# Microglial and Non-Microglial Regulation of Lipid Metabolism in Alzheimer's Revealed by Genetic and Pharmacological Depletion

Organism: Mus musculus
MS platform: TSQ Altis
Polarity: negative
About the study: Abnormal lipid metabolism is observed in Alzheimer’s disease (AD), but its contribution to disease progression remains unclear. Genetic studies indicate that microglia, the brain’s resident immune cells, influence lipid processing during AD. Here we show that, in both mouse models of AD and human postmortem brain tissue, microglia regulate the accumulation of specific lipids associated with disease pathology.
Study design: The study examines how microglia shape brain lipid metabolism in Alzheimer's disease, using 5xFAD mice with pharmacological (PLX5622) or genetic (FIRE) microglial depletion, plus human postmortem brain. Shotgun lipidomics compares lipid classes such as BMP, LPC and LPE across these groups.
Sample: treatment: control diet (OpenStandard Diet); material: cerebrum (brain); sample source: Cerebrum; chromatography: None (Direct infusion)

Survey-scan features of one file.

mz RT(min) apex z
738.0 0.29 1.2e5 -
751.8 0.29 1.1e5 -
665.5 0.29 9.2e4 -
702.6 0.29 8.8e4 -
692.6 0.29 8.2e4 -
723.8 0.29 7.9e4 -
617.5 0.29 7.5e4 -
681.7 0.29 7.3e4 -
753.7 0.29 7.3e4 -
868.1 0.29 6.4e4 -
992.9 0.29 6.2e4 -
931.7 0.29 6.1e4 -
802.3 0.29 6.0e4 -
873.0 0.29 5.2e4 -
999.5 0.29 5.0e4 -
614.2 0.29 4.9e4 -
948.9 0.29 4.8e4 -
589.3 0.29 4.6e4 -
684.5 0.30 1.2e5 -
887.8 0.30 1.2e5 -
570.0 0.30 8.9e4 -
657.2 0.30 8.7e4 -
660.0 0.30 8.7e4 -
736.3 0.30 8.3e4 -
644.7 0.30 8.0e4 -
631.9 0.30 7.9e4 -
670.8 0.30 6.7e4 -
913.5 0.30 6.4e4 -
880.8 0.30 6.3e4 -
956.3 0.30 6.3e4 -
655.5 0.30 5.8e4 -
915.9 0.30 5.5e4 -
995.7 0.30 5.4e4 -
868.8 0.30 5.3e4 -
722.5 0.31 1.6e5 -
803.9 0.31 1.1e5 -
716.5 0.31 1.0e5 -
828.6 0.31 9.0e4 -
732.6 0.31 8.4e4 -
957.7 0.31 7.3e4 -
509.8 0.31 7.1e4 -
610.6 0.31 7.1e4 -
638.9 0.31 6.9e4 -
991.4 0.31 6.8e4 -
660.9 0.31 6.6e4 -
588.2 0.31 6.5e4 -
936.3 0.31 6.3e4 -
988.8 0.31 6.0e4 -
997.3 0.31 4.7e4 -
981.0 0.31 4.1e4 -
764.7 0.32 1.3e5 -
730.9 0.32 1.2e5 -
874.7 0.32 1.0e5 -
620.6 0.32 9.4e4 -
964.1 0.32 8.8e4 -
853.9 0.32 8.4e4 -
814.4 0.32 7.3e4 -
628.7 0.32 7.1e4 -
704.3 0.32 6.9e4 -
741.5 0.32 6.9e4 -
925.3 0.32 6.0e4 -
939.2 0.32 5.8e4 -
666.7 0.32 4.7e4 -
716.7 0.33 1.3e5 -
618.7 0.33 9.7e4 -
638.1 0.33 8.7e4 -
598.2 0.33 8.0e4 -
994.5 0.33 7.6e4 -
896.8 0.33 7.4e4 -
883.1 0.33 6.9e4 -
917.1 0.33 6.3e4 -
842.5 0.33 1.4e5 -
781.6 0.33 1.4e5 -
707.7 0.33 1.1e5 -
934.9 0.33 9.4e4 1
968.9 0.33 9.1e4 -
927.8 0.33 8.3e4 -
940.3 0.33 7.6e4 -
914.5 0.33 7.4e4 -
938.5 0.33 7.2e4 -
908.4 0.33 6.7e4 -
984.1 0.33 6.1e4 -
615.1 0.33 5.9e4 -
961.2 0.33 4.9e4 -
996.6 0.33 4.6e4 -
680.5 0.34 1.4e5 -
882.4 0.34 1.1e5 -
870.7 0.34 8.3e4 -
712.3 0.34 7.3e4 -
932.7 0.34 6.6e4 -
663.8 0.34 6.4e4 -
856.0 0.34 6.1e4 -
648.2 0.34 5.7e4 -
978.9 0.34 5.3e4 -
611.3 0.34 5.3e4 -
982.2 0.34 4.4e4 -
646.8 0.35 1.0e5 -
880.5 0.35 9.9e4 -
904.3 0.35 9.5e4 -
635.7 0.35 9.4e4 -
